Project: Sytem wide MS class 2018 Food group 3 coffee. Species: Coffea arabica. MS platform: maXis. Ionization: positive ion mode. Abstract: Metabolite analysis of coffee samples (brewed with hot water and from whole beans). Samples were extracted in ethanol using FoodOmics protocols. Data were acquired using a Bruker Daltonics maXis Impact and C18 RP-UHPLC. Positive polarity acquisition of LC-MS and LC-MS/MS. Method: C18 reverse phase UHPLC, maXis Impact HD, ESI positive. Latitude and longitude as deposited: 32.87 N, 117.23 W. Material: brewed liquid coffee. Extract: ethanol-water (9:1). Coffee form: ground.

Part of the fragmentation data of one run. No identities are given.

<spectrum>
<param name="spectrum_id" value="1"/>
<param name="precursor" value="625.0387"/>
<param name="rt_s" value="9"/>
<productMz>623.0323 622.0289 558.0155 541.0101 540.0057 477.9891 475.9934 455.9880 415.9725 413.9781 393.9706 331.9529</productMz>
<intensity>18 100 5 2 13 5 3 3 2 2 3 2</intensity>
</spectrum>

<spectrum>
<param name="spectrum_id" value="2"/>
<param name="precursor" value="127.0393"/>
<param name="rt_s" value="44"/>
<productMz>127.0394 109.0294</productMz>
<intensity>100 10</intensity>
</spectrum>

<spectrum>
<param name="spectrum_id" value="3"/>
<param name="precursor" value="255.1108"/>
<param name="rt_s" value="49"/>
<productMz>219.1113 191.1190 189.1035 177.1025 176.0936 165.1040 160.0765 159.0887 151.0804 148.1008 147.0880 133.0695 132.0773 127.0403 124.0752 123.0901 120.0671 115.0535</productMz>
<intensity>12 7 6 6 7 8 100 6 5 6 6 6 8 12 7 11 5 6</intensity>
</spectrum>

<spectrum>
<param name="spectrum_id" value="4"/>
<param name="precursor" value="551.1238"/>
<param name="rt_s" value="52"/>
<productMz>430.0760 429.0698 411.0590 393.0509 365.0568 349.0551 347.0477 273.0266 255.0165 237.0109 197.0882 196.0941 195.0878 164.0429 163.0392 145.0295 135.0438 117.0334</productMz>
<intensity>4 13 12 5 2 2 2 5 5 3 2 5 45 15 100 10 11 4</intensity>
</spectrum>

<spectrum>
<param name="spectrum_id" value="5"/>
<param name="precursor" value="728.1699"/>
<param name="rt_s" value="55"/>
<productMz>429.0714 379.0878 378.0880 377.0837 372.1177 359.0800 355.1038 216.0563 215.0513 197.0430 185.0230 164.0450 163.0399</productMz>
<intensity>2 2 11 100 3 4 2 2 17 4 8 6 35</intensity>
</spectrum>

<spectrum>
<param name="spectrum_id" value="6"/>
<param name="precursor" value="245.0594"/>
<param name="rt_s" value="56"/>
<productMz>243.1316 229.0695 228.0668 215.0597 170.0278 165.1034 153.1002 152.0959 149.1049 143.0350 142.0325 136.1004 126.0569 114.0384 109.0517 108.0453 96.0461 80.0494</productMz>
<intensity>6 8 5 7 8 7 5 5 5 7 100 8 6 23 8 45 5 8</intensity>
</spectrum>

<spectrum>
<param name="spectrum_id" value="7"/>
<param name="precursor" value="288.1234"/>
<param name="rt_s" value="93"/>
<productMz>288.1223 274.1016 273.0994 259.0789 258.0755 257.0325 240.0646 239.0242 230.0833 212.0701 204.1219 184.9899 169.0408 163.0379 145.0270 143.0027 135.0468 132.9562</productMz>
<intensity>92 13 100 17 99 7 18 7 9 13 6 6 7 15 7 6 8 9</intensity>
</spectrum>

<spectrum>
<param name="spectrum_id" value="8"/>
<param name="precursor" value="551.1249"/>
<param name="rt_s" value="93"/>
<productMz>429.0681 411.0612 405.0629 394.0520 356.1044 345.0496 323.0371 267.0376 249.0291 197.1301 196.0884 195.0881 181.0496 164.0420 163.0394 145.0276 135.0440 117.0328</productMz>
<intensity>2 3 2 1 1 2 1 2 4 11 2 22 1 11 100 4 4 1</intensity>
</spectrum>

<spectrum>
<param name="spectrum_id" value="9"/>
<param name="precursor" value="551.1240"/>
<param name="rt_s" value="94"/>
<productMz>429.0697 411.0588 355.1031 345.0481 273.0242 267.0376 249.0275 231.0159 198.1330 197.1286 196.0911 195.0889 181.0496 164.0429 163.0392 145.0285 135.0451 117.0311</productMz>
<intensity>2 2 3 2 2 3 2 2 2 24 3 20 1 12 100 5 6 1</intensity>
</spectrum>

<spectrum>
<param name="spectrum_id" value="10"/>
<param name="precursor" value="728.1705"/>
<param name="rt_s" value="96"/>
<productMz>585.1115 557.1284 429.0651 411.0636 405.0757 379.0955 378.0869 377.0852 374.0764 359.0714 345.0473 215.0527 197.0399 195.0884 185.0200 164.0407 163.0389 135.0431</productMz>
<intensity>3 2 3 2 3 3 15 100 7 5 2 11 2 2 2 2 42 2</intensity>
</spectrum>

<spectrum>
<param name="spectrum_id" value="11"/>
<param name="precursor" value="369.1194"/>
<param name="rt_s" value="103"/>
<productMz>351.1058 239.0942 238.0952 192.0897 178.0560 177.0547 163.0404 149.0598 146.0332 145.0279 135.0443 117.0343 86.0961</productMz>
<intensity>3 3 2 12 7 100 23 6 8 54 6 9 3</intensity>
</spectrum>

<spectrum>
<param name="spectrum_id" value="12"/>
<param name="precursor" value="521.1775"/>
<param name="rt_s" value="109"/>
<productMz>521.1802 301.1173 274.1361 273.1201 177.0530 168.0851 167.0818 163.0360 135.0465 111.0947</productMz>
<intensity>5 7 5 7 8 10 100 14 5 5</intensity>
</spectrum>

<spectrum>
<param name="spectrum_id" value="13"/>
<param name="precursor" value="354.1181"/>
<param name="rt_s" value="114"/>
<productMz>352.1460 177.0593 166.0570 165.0556 164.0419 163.0396 147.0408 145.0282 139.0410 137.0580 135.0428 124.0479 123.0443 117.0342 95.0527</productMz>
<intensity>5 5 4 84 7 96 6 13 5 12 24 6 100 10 5</intensity>
</spectrum>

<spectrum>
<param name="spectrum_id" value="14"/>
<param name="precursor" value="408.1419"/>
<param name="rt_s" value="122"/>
<productMz>320.1073 287.0664 273.0504 269.0556 241.0767 235.0799 232.0718 223.0671 217.0697 210.0770 204.0624 196.0485 195.0873 194.0808 175.0511 166.0445 153.0419 144.0369</productMz>
<intensity>36 18 9 12 100 11 94 16 47 14 26 8 37 12 14 24 9 13</intensity>
</spectrum>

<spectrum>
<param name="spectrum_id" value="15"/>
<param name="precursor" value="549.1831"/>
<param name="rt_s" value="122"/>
<productMz>196.0905 195.0878 164.0421 163.0392 138.0663</productMz>
<intensity>11 100 3 24 5</intensity>
</spectrum>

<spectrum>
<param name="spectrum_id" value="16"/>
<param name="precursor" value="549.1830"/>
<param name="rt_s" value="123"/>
<productMz>196.0906 195.0878 164.0425 163.0391 138.0663</productMz>
<intensity>11 100 3 24 5</intensity>
</spectrum>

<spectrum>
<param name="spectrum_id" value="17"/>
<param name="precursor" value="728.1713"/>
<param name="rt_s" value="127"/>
<productMz>585.1117 567.1047 551.6257 551.1228 429.0717 411.0584 379.0931 378.0886 377.0847 374.0759 359.0742 355.1032 215.0517 197.0428 195.0881 185.0206 164.0423 163.0390</productMz>
<intensity>4 1 1 1 3 2 1 12 100 9 3 3 3 1 5 1 4 30</intensity>
</spectrum>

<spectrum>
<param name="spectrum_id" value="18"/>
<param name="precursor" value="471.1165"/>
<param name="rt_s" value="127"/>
<productMz>429.0740 411.0595 405.0726 345.0552 315.0613 297.0516 273.0285 267.0383 255.0200 249.0282 237.0080 195.0879 185.0126 164.0434 163.0382 145.0266 135.0442 84.9616</productMz>
<intensity>25 14 6 4 15 6 12 5 6 7 5 31 4 8 100 12 14 8</intensity>
</spectrum>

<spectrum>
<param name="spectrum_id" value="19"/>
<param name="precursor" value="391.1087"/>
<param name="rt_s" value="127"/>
<productMz>273.0291 231.0181 197.0906 196.0910 195.0877 163.0391 161.0133 143.0036 139.0695 138.0665 135.0447 110.0701</productMz>
<intensity>1 1 1 10 100 6 1 1 1 17 2 1</intensity>
</spectrum>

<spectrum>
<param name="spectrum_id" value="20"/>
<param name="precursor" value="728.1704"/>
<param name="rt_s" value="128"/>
<productMz>585.1098 567.0967 551.6238 551.1237 429.0695 411.0573 379.0896 378.0878 377.0847 374.0766 359.0729 355.1016 215.0525 195.0876 185.0209 164.0413 163.0389</productMz>
<intensity>3 1 2 2 3 2 1 12 100 6 3 2 2 4 2 2 31</intensity>
</spectrum>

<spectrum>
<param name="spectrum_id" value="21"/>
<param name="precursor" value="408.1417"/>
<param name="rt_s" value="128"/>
<productMz>320.1074 287.0701 273.0544 269.0531 241.0774 235.0800 232.0716 217.0703 210.0770 204.0636 196.0911 196.0469 195.0877 194.0809 175.0496 166.0451 144.0366 138.0666</productMz>
<intensity>27 8 10 8 100 12 77 30 9 15 14 8 94 10 12 15 7 15</intensity>
</spectrum>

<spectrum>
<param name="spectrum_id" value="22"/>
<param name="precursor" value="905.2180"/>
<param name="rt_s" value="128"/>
<productMz>748.1518 747.1472 586.1163 585.1128 552.1267 551.6246 551.1248 517.1331 375.0786 374.0764 325.0703 301.0701 283.0598 217.0710 196.0899 195.0879 164.0426 163.0393</productMz>
<intensity>9 28 8 22 12 33 51 16 7 65 6 6 14 5 11 100 13 95</intensity>
</spectrum>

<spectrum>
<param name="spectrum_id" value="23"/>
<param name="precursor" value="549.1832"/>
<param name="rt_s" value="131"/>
<productMz>196.0904 195.0879 164.0427 163.0392 145.0292 138.0664 135.0435</productMz>
<intensity>10 100 3 31 1 5 2</intensity>
</spectrum>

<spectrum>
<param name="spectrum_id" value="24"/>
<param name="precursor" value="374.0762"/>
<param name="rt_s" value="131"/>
<productMz>273.0266 267.0399 255.0174 237.0073 231.0184 215.0508 195.0857 189.0061 185.0142 170.9970 164.0428 163.0391 161.0103 145.0284 143.0014 135.0437 124.9905 117.0348</productMz>
<intensity>15 7 7 15 9 8 19 7 5 11 8 100 7 15 10 27 7 9</intensity>
</spectrum>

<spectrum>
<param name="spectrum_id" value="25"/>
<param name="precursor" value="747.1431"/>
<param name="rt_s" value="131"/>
<productMz>747.1453 585.1080 573.0947 430.0778 429.0701 411.0609 394.1623 393.0495 392.1066 391.1010 379.0939 378.0887 377.0839 373.0927 215.0544 199.0358 177.0516 163.0393</productMz>
<intensity>34 7 6 7 32 17 9 11 23 100 7 18 84 9 15 15 11 29</intensity>
</spectrum>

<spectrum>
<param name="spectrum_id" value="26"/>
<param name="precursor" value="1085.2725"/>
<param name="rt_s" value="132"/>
<productMz>748.1485 747.1423 731.1782 585.1185 552.1270 551.6252 551.1259 379.0892 378.0888 377.0848 374.0763 359.0743 355.0997 215.0520 177.0538 164.0426 163.0390</productMz>
<intensity>3 8 2 1 1 1 3 3 17 100 3 1 1 1 2 2 16</intensity>
</spectrum>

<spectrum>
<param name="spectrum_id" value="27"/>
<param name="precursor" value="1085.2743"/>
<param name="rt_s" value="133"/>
<productMz>748.1484 747.1440 731.1806 585.1067 551.6243 551.1207 379.0897 378.0881 377.0848 374.0762 359.0716 355.1021 177.0533 164.0432 163.0393</productMz>
<intensity>3 7 2 1 1 2 3 17 100 5 2 1 2 2 16</intensity>
</spectrum>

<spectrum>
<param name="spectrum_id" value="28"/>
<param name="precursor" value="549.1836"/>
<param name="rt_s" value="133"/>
<productMz>429.0718 411.0614 393.0501 273.0304 196.0904 195.0879 164.0428 163.0393 145.0280 138.0656 135.0454</productMz>
<intensity>3 2 1 1 11 100 5 54 3 6 4</intensity>
</spectrum>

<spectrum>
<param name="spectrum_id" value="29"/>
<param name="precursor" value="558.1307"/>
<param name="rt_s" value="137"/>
<productMz>443.0832 429.0693 412.0671 411.0614 393.0485 330.9894 323.0438 273.0224 267.0435 195.0884 178.0573 177.0544 164.0435 163.0384 149.0591 145.0282 135.0408 117.0339</productMz>
<intensity>10 15 5 6 5 6 6 5 5 53 6 66 11 100 6 37 10 5</intensity>
</spectrum>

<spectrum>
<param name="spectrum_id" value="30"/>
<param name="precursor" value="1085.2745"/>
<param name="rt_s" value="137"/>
<productMz>749.1544 748.1406 747.1418 731.1770 585.1117 551.6209 551.1205 379.0904 378.0888 377.0847 374.0749 359.0786 215.0502 177.0535 164.0410 163.0392</productMz>
<intensity>1 2 7 1 2 1 1 3 18 100 2 1 2 2 1 15</intensity>
</spectrum>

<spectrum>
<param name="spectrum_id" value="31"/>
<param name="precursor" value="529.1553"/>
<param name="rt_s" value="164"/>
<productMz>527.1947 337.0874 325.0715 283.0587 196.0912 195.0878 164.0416 163.0395 145.0284 139.0422 138.0663 135.0459 117.0327 111.0451 110.0710</productMz>
<intensity>3 2 2 2 4 78 14 100 11 2 6 7 2 2 2</intensity>
</spectrum>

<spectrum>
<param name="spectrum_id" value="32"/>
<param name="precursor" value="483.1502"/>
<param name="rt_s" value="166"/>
<productMz>337.0916 247.0632 240.0962 229.0500 197.1268 195.0890 164.0422 163.0398 135.0433 129.0563</productMz>
<intensity>11 17 5 5 6 5 10 100 5 8</intensity>
</spectrum>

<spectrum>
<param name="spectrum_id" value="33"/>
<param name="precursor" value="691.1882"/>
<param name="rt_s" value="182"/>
<productMz>689.2632 688.2634 499.1250 457.1161 343.0819 326.0746 325.0684 313.0802 301.0702 297.0723 295.0592 284.0645 283.0608 256.0685 255.0655 233.0467 163.0383 137.0277</productMz>
<intensity>9 6 9 8 8 17 44 8 11 7 24 23 100 7 16 16 51 9</intensity>
</spectrum>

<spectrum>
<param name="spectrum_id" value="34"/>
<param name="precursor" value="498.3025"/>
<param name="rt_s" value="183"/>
<productMz>498.3040 496.2332 496.1821 326.1244 325.1161 283.0608 272.1761 271.1765 183.1124 175.1195 164.0428 163.0386 158.0909 156.1148 145.0286 135.0453 116.0729 86.0984</productMz>
<intensity>100 5 4 4 8 4 3 19 12 34 6 64 14 6 4 10 5 4</intensity>
</spectrum>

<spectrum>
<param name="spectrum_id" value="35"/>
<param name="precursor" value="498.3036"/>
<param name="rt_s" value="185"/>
<productMz>498.3007 496.2213 496.1842 495.2060 327.1328 325.1220 283.0577 277.0701 215.0771 183.1125 177.0540 175.1184 163.0388 158.0920 150.0907 147.0462 145.0300 135.0433</productMz>
<intensity>27 12 8 10 8 5 14 6 6 7 9 6 100 5 7 8 11 9</intensity>
</spectrum>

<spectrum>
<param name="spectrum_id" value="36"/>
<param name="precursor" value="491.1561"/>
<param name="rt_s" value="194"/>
<productMz>489.1913 488.1957 299.0806 297.0768 271.0932 258.0833 257.0802 242.0542 195.0893 191.0705 189.0535 177.0558 163.0395 161.0620 145.0299 138.0571 138.0275 137.0240</productMz>
<intensity>7 10 12 14 14 18 59 14 7 7 22 8 9 12 7 7 8 100</intensity>
</spectrum>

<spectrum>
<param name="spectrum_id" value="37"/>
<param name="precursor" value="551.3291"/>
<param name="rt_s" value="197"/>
<productMz>551.3273 549.2017 548.2265 339.0878 315.0855 298.0809 297.0753 270.0841 269.0829 233.0486 229.0510 213.1498 212.1465 211.1437 166.0977 163.0368 151.0400 137.0244</productMz>
<intensity>9 10 6 17 8 6 27 4 6 4 6 9 50 100 7 13 10 5</intensity>
</spectrum>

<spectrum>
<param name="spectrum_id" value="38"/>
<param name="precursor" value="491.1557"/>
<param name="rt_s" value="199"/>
<productMz>489.1923 488.1951 298.0732 297.0746 272.0983 271.0963 269.0864 258.0829 257.0812 242.0594 211.1466 207.0682 189.0554 163.0383 161.0597 138.0289 137.0238 120.0806</productMz>
<intensity>7 10 9 34 7 18 9 10 50 19 10 9 33 14 14 12 100 11</intensity>
</spectrum>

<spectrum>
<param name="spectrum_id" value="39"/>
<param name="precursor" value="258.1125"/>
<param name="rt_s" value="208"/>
<productMz>258.1117 256.0954 243.0918 242.0815 230.0966 229.0962 228.0649 212.0720 211.0886 203.0862 193.0760 184.0756 183.0927 169.0757 156.0808 137.0590 134.0612 125.0472</productMz>
<intensity>39 16 16 16 13 100 17 17 36 16 41 39 28 78 23 21 33 43</intensity>
</spectrum>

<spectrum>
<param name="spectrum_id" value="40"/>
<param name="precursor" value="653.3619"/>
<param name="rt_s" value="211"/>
<productMz>651.2438 482.2608 455.2665 454.2679 370.1777 369.1763 351.1661 342.1837 341.1815 323.1724 285.1884 270.1097 173.1234 172.1081 163.0365 155.0788 86.0979 72.0816</productMz>
<intensity>10 20 8 16 12 80 22 16 100 35 8 11 11 69 10 8 8 11</intensity>
</spectrum>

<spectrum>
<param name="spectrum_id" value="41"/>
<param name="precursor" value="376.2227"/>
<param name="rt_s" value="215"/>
<productMz>376.2222 374.1658 374.1325 348.2277 320.0963 279.1733 261.1609 235.1425 234.1709 233.1649 195.0875 166.1015 165.1025 163.0390 148.0757 121.0891 120.0825 96.0436</productMz>
<intensity>37 6 5 5 7 16 5 17 10 100 7 6 5 5 13 8 10 4</intensity>
</spectrum>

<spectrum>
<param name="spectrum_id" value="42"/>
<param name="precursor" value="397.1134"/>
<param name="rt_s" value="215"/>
<productMz>395.2335 395.1663 395.1343 394.1787 306.1360 262.1014 255.1140 233.0950 220.0617 217.1005 165.0574 164.0426 163.0391 145.0282 135.0452 134.0620 117.0338 98.0595</productMz>
<intensity>2 8 5 3 3 3 3 3 3 4 3 9 100 15 14 3 4 3</intensity>
</spectrum>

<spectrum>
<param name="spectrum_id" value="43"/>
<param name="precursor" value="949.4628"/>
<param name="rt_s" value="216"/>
<productMz>949.4631 946.3181 933.4330 932.4351 795.3638 610.3027 609.2993 497.2117 496.2170 385.1858 368.1551 342.1578 341.1721 257.1291 163.0386 156.0783 155.0943 110.0705</productMz>
<intensity>100 13 14 11 8 13 33 15 51 25 21 16 16 9 9 16 18 10</intensity>
</spectrum>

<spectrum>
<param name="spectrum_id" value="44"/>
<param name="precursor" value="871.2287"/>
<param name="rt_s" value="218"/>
<productMz>869.3130 517.1321 343.0850 337.0920 326.0737 325.0730 319.0815 301.0690 297.0737 283.0601 255.0665 233.0464 217.0731 177.0543 164.0433 163.0387 145.0296 135.0419</productMz>
<intensity>4 11 12 13 5 19 6 10 4 20 5 5 5 4 11 100 5 5</intensity>
</spectrum>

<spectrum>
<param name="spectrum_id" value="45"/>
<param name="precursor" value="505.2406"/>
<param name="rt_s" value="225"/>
<productMz>505.2408 503.2337 503.1779 502.1778 377.1697 314.0986 312.0911 311.0920 283.0989 276.0861 272.0909 271.1006 188.0720 177.0543 163.0401 161.0638 137.0606 137.0252</productMz>
<intensity>100 5 5 5 4 6 6 14 5 3 5 4 4 3 17 3 8 11</intensity>
</spectrum>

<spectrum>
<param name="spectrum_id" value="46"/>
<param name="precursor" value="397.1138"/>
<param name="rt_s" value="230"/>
<productMz>395.1694 394.1980 394.1593 378.1387 326.0895 307.1036 257.1302 216.0665 195.0879 192.0695 177.0558 165.0431 164.0420 163.0389 145.0292 137.0581 135.0440 110.0708</productMz>
<intensity>4 4 3 4 3 3 3 3 7 4 4 4 7 100 12 4 25 4</intensity>
</spectrum>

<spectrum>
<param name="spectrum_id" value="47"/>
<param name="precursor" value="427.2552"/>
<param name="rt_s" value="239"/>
<productMz>425.1666 338.2033 336.1296 310.2093 245.0802 225.1245 203.1390 199.1810 198.1319 197.1290 183.1496 163.0391 157.1351 141.0682 129.0646 87.1003 86.0975 84.0451</productMz>
<intensity>7 3 4 4 5 11 36 5 15 100 6 10 5 5 4 6 82 5</intensity>
</spectrum>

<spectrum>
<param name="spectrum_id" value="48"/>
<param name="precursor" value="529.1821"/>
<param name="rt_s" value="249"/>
<productMz>527.2521 527.1669 526.2086 526.1809 353.1066 337.1137 337.0697 188.0686 177.0553 166.0863 164.0430 163.0392 149.0607 145.0285 136.0801 135.0451 120.0810 117.0359</productMz>
<intensity>2 4 3 2 3 3 2 3 22 2 14 100 2 12 2 7 2 3</intensity>
</spectrum>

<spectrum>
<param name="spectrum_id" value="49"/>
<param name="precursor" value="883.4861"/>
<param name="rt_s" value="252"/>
<productMz>881.4112 880.4208 755.4262 609.3609 523.3331 522.3304 458.2246 410.2520 409.2448 382.2529 381.2487 345.1456 296.1596 275.1333 258.1051 177.0551 163.0384 86.0983</productMz>
<intensity>13 12 10 18 9 44 13 21 100 10 29 11 12 9 10 34 31 17</intensity>
</spectrum>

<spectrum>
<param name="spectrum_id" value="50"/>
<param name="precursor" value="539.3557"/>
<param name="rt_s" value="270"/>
<productMz>522.3269 410.2480 409.2452 382.2527 381.2498 297.1640 296.1603 269.1699 268.1660 227.1745 200.1848 199.1810 183.0744 163.0381 155.0813 131.1193 87.1015 86.0973</productMz>
<intensity>3 15 56 11 54 11 72 6 31 11 3 20 9 4 8 6 6 100</intensity>
</spectrum>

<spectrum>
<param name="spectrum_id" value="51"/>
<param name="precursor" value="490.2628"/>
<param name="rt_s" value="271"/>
<productMz>490.2631 488.1836 392.2083 330.1797 329.1755 312.1644 311.1648 293.1551 237.1310 219.1488 177.0533 164.0419 163.0385 161.0601 149.0605 148.0456 147.0439 137.0572</productMz>
<intensity>43 6 7 19 100 6 36 12 5 9 6 6 7 5 17 5 75 7</intensity>
</spectrum>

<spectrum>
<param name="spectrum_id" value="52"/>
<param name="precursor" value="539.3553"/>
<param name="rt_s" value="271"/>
<productMz>537.1846 536.2754 410.2504 409.2455 382.2524 381.2501 297.1639 296.1624 268.1660 227.1743 199.1815 188.0720 177.0546 163.0410 155.0837 136.0774 87.1025 86.0973</productMz>
<intensity>6 5 8 37 6 31 10 46 18 7 16 9 12 13 10 5 10 100</intensity>
</spectrum>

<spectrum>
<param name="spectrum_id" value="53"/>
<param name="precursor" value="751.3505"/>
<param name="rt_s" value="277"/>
<productMz>751.3505 749.4131 749.3300 749.2690 748.4128 748.3485 748.2407 491.2582 449.1585 426.1835 247.1176 211.1431 177.0559 163.0401 159.0910 137.0611 136.0740 120.0816</productMz>
<intensity>100 2 2 3 2 2 2 2 1 1 2 1 4 4 2 1 2 3</intensity>
</spectrum>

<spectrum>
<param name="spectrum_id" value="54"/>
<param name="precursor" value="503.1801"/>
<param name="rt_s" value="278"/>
<productMz>503.1785 501.1900 500.2489 500.1994 297.0771 272.0992 271.0950 231.0730 188.0713 163.0411 161.0600 159.0938 145.0265 143.0436 138.0280 137.0607 137.0236 120.0820</productMz>
<intensity>11 11 9 9 16 16 33 8 20 25 24 29 7 7 10 11 100 15</intensity>
</spectrum>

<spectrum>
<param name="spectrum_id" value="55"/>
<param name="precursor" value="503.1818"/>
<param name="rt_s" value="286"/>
<productMz>501.1667 325.1459 324.1249 307.1307 307.1037 244.0954 235.1451 216.1004 205.0988 193.1321 188.0710 164.0420 163.0389 159.0919 145.0291 137.0597 135.0440 120.0801</productMz>
<intensity>4 4 4 7 7 6 6 9 10 4 45 11 100 4 9 23 8 5</intensity>
</spectrum>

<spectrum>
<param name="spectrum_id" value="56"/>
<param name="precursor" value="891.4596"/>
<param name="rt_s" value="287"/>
<productMz>889.5389 711.3718 486.2838 485.2765 457.2802 408.1978 407.1947 391.1653 390.1666 372.1926 362.1719 344.1945 228.1056 227.1025 199.1078 177.0554 163.0378 120.0808</productMz>
<intensity>7 10 9 22 17 34 100 5 31 33 17 6 9 64 16 6 9 27</intensity>
</spectrum>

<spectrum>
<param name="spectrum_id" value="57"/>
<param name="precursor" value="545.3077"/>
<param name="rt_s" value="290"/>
<productMz>543.2321 542.2746 542.2335 542.1718 339.2026 310.1058 292.2022 226.1181 211.1445 208.1164 207.1123 188.0723 180.1218 177.0531 163.0378 151.1227 120.0794 110.0733</productMz>
<intensity>7 7 6 6 21 6 10 58 7 17 100 5 5 8 6 30 6 7</intensity>
</spectrum>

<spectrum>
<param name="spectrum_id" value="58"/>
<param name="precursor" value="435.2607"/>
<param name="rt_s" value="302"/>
<productMz>435.2627 433.1702 335.1958 293.2039 292.2039 229.1554 222.1129 208.1156 207.1139 188.0702 179.1172 177.0509 152.1265 151.1234 137.0717 121.0800 120.0809 116.0695</productMz>
<intensity>2 2 6 2 10 6 3 12 100 2 8 2 5 43 3 2 2 5</intensity>
</spectrum>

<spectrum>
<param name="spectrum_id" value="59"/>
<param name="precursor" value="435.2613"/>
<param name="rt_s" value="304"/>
<productMz>433.1578 336.1971 335.1931 297.0982 292.2029 229.1639 223.1142 222.1076 208.1206 207.1126 179.1166 151.1219</productMz>
<intensity>7 14 47 5 8 7 5 13 12 100 14 47</intensity>
</spectrum>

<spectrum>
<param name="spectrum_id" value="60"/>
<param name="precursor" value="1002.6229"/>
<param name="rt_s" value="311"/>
<productMz>1002.6252 874.5522 873.5470 761.4631 760.4578 690.4278 689.4248 687.4214 672.4148 671.4109 590.3553 572.3448 489.3094 393.2468 390.2416 310.2103 277.1552 152.1064</productMz>
<intensity>100 2 4 4 9 1 4 1 1 5 5 3 5 1 4 3 2 2</intensity>
</spectrum>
